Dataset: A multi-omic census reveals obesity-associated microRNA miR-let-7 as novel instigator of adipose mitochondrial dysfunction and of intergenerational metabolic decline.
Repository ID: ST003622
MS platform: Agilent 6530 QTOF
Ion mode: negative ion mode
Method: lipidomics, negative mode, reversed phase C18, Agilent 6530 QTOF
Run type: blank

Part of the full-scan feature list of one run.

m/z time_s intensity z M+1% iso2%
939.583 46 1.6e3 1 57 -
219.002 46 1.6e3 - - -
132.866 46 1.6e3 - - -
311.168 46 1.5e3 - - -
456.992 46 1.4e3 - - -
138.018 46 1.3e3 - - -
396.982 46 1.2e3 - - -
303.000 46 1.2e3 - - -
865.507 46 9.6e2 - - -
138.020 47 1.5e3 - - -
447.233 47 1.4e3 - - -
288.011 47 1.1e3 - - -
873.518 47 1.1e3 - - -
565.323 47 9.6e2 - - -
423.150 47 9.2e2 - - -
179.013 47 9.1e2 - - -
403.206 47 1.8e3 - - -
373.165 47 1.6e3 - - -
538.996 47 1.4e3 - - -
358.996 47 1.4e3 - - -
821.490 47 1.2e3 - - -
236.972 47 1.0e3 - - -
220.927 47 9.6e2 - - -
96.967 48 1.6e3 - - -
401.133 48 1.5e3 - - -
279.231 48 1.5e3 - - -
256.234 48 1.5e3 - - -
777.468 48 1.3e3 - - -
227.198 48 1.2e3 - - -
620.304 48 1.1e3 - - -
698.314 48 1.7e3 - - -
279.228 48 1.6e3 - - -
197.046 48 1.5e3 - - -
415.306 48 1.3e3 - - -
300.007 48 1.2e3 - - -
240.163 48 9.3e2 - - -
450.224 48 9.1e2 - - -
181.068 49 1.7e3 - - -
171.095 49 1.4e3 - - -
334.078 49 1.1e3 - - -
703.001 49 1.1e3 - - -
224.022 49 1.7e3 - - -
627.016 49 1.4e3 - - -
621.000 49 1.4e3 - - -
295.061 49 9.8e2 - - -
777.459 50 1.5e3 - - -
400.145 50 1.4e3 - - -
499.325 50 1.3e3 - - -
1246.187 51 1.5e3 - - -
698.406 52 1.7e3 - - -
1015.986 52 1.6e3 - - -
1198.185 52 1.6e3 - - -
1031.978 52 1.4e3 - - -
1212.201 52 1.2e3 - - -
1077.982 53 1.5e3 - - -
1017.967 53 1.7e3 - - -
654.378 54 1.8e3 - - -
540.313 55 1.4e3 - - -
689.397 55 1.3e3 - - -
539.319 55 1.1e3 - - -
821.516 56 1.2e3 - - -
463.232 56 1.0e3 - - -
577.309 56 1.2e3 - - -
493.020 56 1.0e3 - - -
615.351 56 9.2e2 - - -
601.354 57 1.6e3 - - -
464.013 57 1.5e3 - - -
674.410 57 9.3e2 - - -
543.304 57 1.7e3 - - -
753.450 57 1.5e3 - - -
480.294 57 9.3e2 - - -
733.465 58 1.7e3 - - -
506.259 58 1.6e3 - - -
225.995 58 1.5e3 - - -
483.136 58 1.3e3 - - -
851.542 58 1.0e3 - - -
212.092 58 1.0e3 - - -
448.999 58 1.8e3 - - -
495.292 58 1.4e3 - - -
630.383 58 1.4e3 - - -
496.291 58 1.2e3 - - -
633.031 58 1.1e3 - - -
625.302 58 1.0e3 - - -
266.147 59 1.4e3 - - -
359.180 59 1.4e3 - - -
441.000 59 1.2e3 - - -
314.979 59 1.5e3 - - -
455.009 59 1.5e3 - - -
330.965 59 1.4e3 - - -
995.028 59 1.3e3 - - -
571.326 59 1.2e3 - - -
484.253 59 1.2e3 - - -
321.003 59 9.7e2 - - -
231.047 60 1.7e3 - - -
417.034 60 1.4e3 - - -
329.014 60 1.3e3 - - -
630.385 60 1.3e3 - - -
686.341 60 1.0e3 - - -
875.588 60 9.5e2 - - -
203.032 60 1.6e3 - - -
554.323 60 1.5e3 - - -
762.441 60 1.3e3 - - -
391.182 60 1.2e3 - - -
831.562 60 1.2e3 - - -
119.945 60 1.0e3 - - -
1080.001 61 1.7e3 - - -
365.031 61 1.7e3 - - -
219.001 61 1.7e3 - - -
566.323 61 1.2e3 - - -
294.998 61 1.0e3 - - -
282.249 61 1.0e3 - - -
530.996 61 9.3e2 - - -
297.151 61 9.1e2 - - -
293.047 61 1.6e3 - - -
703.002 61 1.5e3 - - -
573.329 61 1.5e3 - - -
451.270 61 1.4e3 - - -
666.401 61 1.1e3 - - -
292.195 61 1.1e3 - - -
342.113 61 9.4e2 - - -
417.317 61 9.0e2 - - -
292.030 62 1.7e3 - - -
297.241 62 1.6e3 - - -
366.999 62 1.3e3 - - -
639.288 62 1.3e3 - - -
533.285 62 1.2e3 - - -
161.044 62 1.2e3 - - -
513.305 62 1.1e3 - - -
241.214 62 1.1e3 - - -
510.299 62 1.1e3 - - -
236.971 62 1.1e3 - - -
299.143 62 1.0e3 - - -
844.445 62 1.4e3 - - -
554.314 62 1.2e3 - - -
667.394 62 1.1e3 - - -
337.215 63 1.6e3 - - -
599.350 63 1.3e3 - - -
817.200 63 1.3e3 - - -
359.185 63 1.3e3 - - -
676.417 63 1.2e3 - - -
447.033 63 1.2e3 - - -
176.054 63 1.1e3 - - -
280.977 63 1.1e3 - - -
129.973 63 1.0e3 - - -
376.180 63 1.0e3 - - -
787.534 63 9.8e2 - - -
501.270 63 9.5e2 - - -
603.328 63 9.2e2 - - -
645.401 63 1.7e3 - - -
396.982 63 1.3e3 - - -
310.173 63 1.2e3 - - -
215.032 64 1.7e3 - - -
388.028 64 1.5e3 - - -
139.007 64 1.4e3 - - -
377.087 64 1.4e3 - - -
447.212 64 1.2e3 - - -
425.252 64 1.1e3 - - -
623.373 64 1.1e3 - - -
185.074 64 1.0e3 - - -
622.377 64 1.0e3 - - -
143.068 64 9.7e2 - - -
118.969 64 1.7e3 - - -
204.016 64 1.4e3 - - -
352.210 64 1.4e3 - - -
135.029 64 1.1e3 - - -
256.059 64 1.1e3 - - -
220.928 64 1.1e3 - - -
653.378 64 1.0e3 - - -
236.976 64 1.0e3 - - -
335.215 64 9.7e2 - - -
1040.031 64 9.6e2 - - -
478.985 65 1.6e3 - - -
295.062 65 1.6e3 - - -
185.152 65 1.4e3 - - -
283.105 65 1.2e3 - - -
454.116 65 1.1e3 - - -
407.227 65 1.1e3 - - -
170.943 65 1.4e3 - - -
431.184 65 1.4e3 - - -
448.996 65 1.4e3 - - -
528.301 65 1.1e3 - - -
223.177 65 9.9e2 - - -
378.093 65 9.4e2 - - -
138.018 66 1.6e3 - - -
220.080 66 1.5e3 - - -
198.021 66 1.5e3 - - -
373.200 66 1.2e3 - - -
129.053 66 1.1e3 - - -
187.091 66 1.0e3 - - -
280.099 66 1.0e3 - - -
330.963 66 1.6e3 - - -
181.004 66 1.6e3 - - -
485.279 66 1.3e3 - - -
382.010 66 1.3e3 - - -
801.427 66 1.3e3 - - -
577.344 66 1.3e3 - - -
128.032 66 1.1e3 - - -
169.074 66 1.1e3 - - -
169.013 66 1.0e3 - - -
133.031 66 9.1e2 - - -
231.978 66 9.1e2 - - -
215.035 67 1.7e3 - - -
203.028 67 1.6e3 - - -
297.239 67 1.4e3 - - -
202.039 67 1.4e3 - - -
173.077 67 1.2e3 - - -
278.182 67 1.1e3 - - -
160.971 67 9.8e2 - - -
359.179 67 9.7e2 - - -
256.010 67 9.4e2 - - -
239.003 67 9.4e2 - - -
518.293 67 9.2e2 - - -
137.031 67 9.1e2 - - -
249.086 67 1.7e3 - - -
347.148 67 1.7e3 - - -
529.310 67 1.6e3 - - -
689.176 67 1.4e3 - - -
709.018 67 1.2e3 - - -
335.216 67 1.1e3 - - -
314.977 68 1.6e3 - - -
139.005 68 1.4e3 - - -
403.206 68 1.4e3 - - -
448.174 68 1.3e3 - - -
730.416 68 1.2e3 - - -
225.994 68 1.2e3 - - -
173.042 68 1.2e3 - - -
430.155 68 1.1e3 - - -
612.998 68 9.2e2 - - -
322.210 68 1.4e3 - - -
297.146 68 1.3e3 - - -
249.140 68 1.3e3 - - -
157.082 68 1.1e3 - - -
481.186 68 9.8e2 - - -
269.127 68 9.7e2 - - -
297.076 68 9.2e2 - - -
601.376 69 1.7e3 - - -
299.220 69 9.7e2 - - -
465.300 69 9.4e2 - - -
121.032 69 1.6e3 - - -
110.975 69 1.6e3 - - -
180.971 70 1.8e3 - - -
134.044 70 1.3e3 - - -
316.978 70 1.0e3 - - -
742.390 70 1.0e3 - - -
181.002 70 1.7e3 - - -
474.268 70 1.3e3 - - -
377.085 70 1.2e3 - - -
511.303 70 9.8e2 - - -
391.183 70 9.7e2 - - -
415.303 71 1.7e3 - - -
306.211 71 1.1e3 - - -
602.364 71 1.0e3 - - -
115.037 71 9.8e2 - - -
805.472 71 9.5e2 - - -
121.030 71 1.7e3 - - -
373.010 71 1.4e3 - - -
135.031 71 1.1e3 - - -
239.122 71 1.1e3 - - -
239.065 71 1.0e3 - - -
294.994 72 1.7e3 - - -
715.342 72 1.2e3 - - -
384.934 72 1.2e3 - - -
256.057 72 1.2e3 - - -
169.059 72 1.0e3 - - -
447.204 72 1.0e3 - - -
467.284 72 9.9e2 - - -
220.925 72 9.0e2 - - -
432.240 72 1.7e3 - - -
236.971 72 1.5e3 - - -
715.353 72 1.3e3 - - -
212.098 72 1.1e3 - - -
686.386 72 1.1e3 - - -
366.999 72 9.2e2 - - -
114.988 73 1.0e3 - - -
762.447 73 9.7e2 - - -
133.031 73 9.2e2 - - -
430.237 73 1.6e3 - - -
101.932 73 1.3e3 - - -
136.861 73 1.1e3 - - -
221.010 74 1.7e3 - - -
785.005 74 1.0e3 - - -
390.291 74 9.6e2 - - -
139.002 74 1.5e3 - - -
157.083 74 1.2e3 - - -
473.271 74 9.8e2 - - -
314.979 75 1.6e3 - - -
146.973 75 1.3e3 - - -
761.448 75 1.1e3 - - -
239.126 75 1.1e3 - - -
256.059 75 9.6e2 - - -
278.185 75 9.2e2 - - -
671.319 75 1.6e3 - - -
698.354 75 1.1e3 - - -
601.371 75 9.7e2 - - -
240.974 76 1.7e3 - - -
722.316 76 1.0e3 - - -
500.175 76 1.3e3 - - -
558.346 76 1.1e3 - - -
417.312 76 1.0e3 - - -
294.176 77 1.2e3 - - -
413.267 77 1.4e3 - - -
365.261 78 1.7e3 - - -
292.053 78 1.4e3 - - -
628.307 78 1.2e3 - - -
219.004 78 1.4e3 - - -
160.972 78 1.1e3 - - -
223.176 78 9.6e2 - - -
544.325 79 9.7e2 - - -
717.421 79 1.5e3 - - -
267.093 79 1.3e3 - - -
238.996 79 1.1e3 - - -
195.082 80 1.7e3 - - -
678.286 80 1.5e3 1 48 -
565.175 80 1.3e3 - - -
146.967 80 1.2e3 - - -
654.328 80 1.1e3 1 63 -
239.058 80 1.7e3 - - -
281.168 80 1.5e3 - - -
673.399 81 1.7e3 - - -
249.969 81 1.4e3 - - -
335.218 81 1.0e3 - - -
283.035 81 1.6e3 - - -
320.999 82 1.2e3 - - -
366.231 82 1.0e3 - - -
297.241 83 1.4e3 - - -
226.980 83 1.3e3 - - -
610.303 83 9.5e2 - - -
583.266 84 1.7e3 - - -
520.908 84 9.6e2 - - -
283.035 85 1.5e3 - - -
352.211 85 1.1e3 - - -
388.027 85 9.3e2 - - -
629.190 86 1.3e3 - - -
181.005 86 9.6e2 - - -
227.199 87 1.6e3 - - -
396.981 87 1.0e3 - - -
146.969 87 1.2e3 - - -
630.373 87 1.1e3 - - -
470.295 88 1.2e3 - - -
121.031 88 1.7e3 - - -
539.230 88 1.0e3 - - -
311.167 89 1.0e3 - - -
590.234 89 1.0e3 - - -
537.273 89 9.8e2 - - -
568.329 90 1.3e3 - - -
226.978 90 1.2e3 - - -
300.009 90 1.4e3 - - -
146.972 90 1.0e3 - - -
539.235 90 1.0e3 - - -
179.054 91 1.3e3 - - -
203.025 91 9.4e2 - - -
490.282 91 9.2e2 - - -
213.185 92 9.7e2 - - -
128.032 93 1.1e3 - - -
337.225 93 1.1e3 - - -
381.229 93 1.1e3 - - -
455.279 94 1.4e3 - - -
411.253 94 1.0e3 - - -
155.003 95 1.5e3 - - -
423.152 95 1.3e3 - - -
422.152 95 1.2e3 - - -
376.101 95 1.4e3 - - -
422.144 95 1.3e3 - - -
311.168 96 1.1e3 - - -
337.218 96 1.1e3 - - -
381.235 96 1.0e3 - - -
411.258 96 9.3e2 - - -
255.011 97 1.3e3 - - -
302.996 97 1.2e3 - - -
731.431 99 9.9e2 1 68 -
253.132 99 9.3e2 - - -
118.967 99 9.7e2 - - -
213.185 100 1.4e3 - - -
314.976 100 1.0e3 - - -
294.994 100 9.5e2 - - -
155.027 100 9.2e2 - - -
277.182 101 1.5e3 - - -
213.182 101 1.2e3 - - -
983.016 101 9.3e2 - - -
349.238 101 1.2e3 - - -
160.974 101 9.0e2 - - -
337.216 102 1.1e3 - - -
170.943 102 9.4e2 - - -
381.231 103 1.1e3 - - -
171.132 103 1.1e3 - - -
340.122 104 1.2e3 - - -
180.970 104 1.2e3 - - -
155.002 105 1.6e3 - - -
202.029 105 1.2e3 - - -
283.033 106 1.4e3 - - -
249.973 106 1.0e3 - - -
221.008 106 1.5e3 - - -
146.970 106 1.5e3 - - -
423.270 106 1.3e3 - - -
1647.990 106 1.2e3 - - -
337.223 107 1.3e3 - - -
321.000 107 9.2e2 - - -
455.104 107 1.1e3 - - -
302.997 107 1.1e3 - - -
377.090 107 1.0e3 - - -
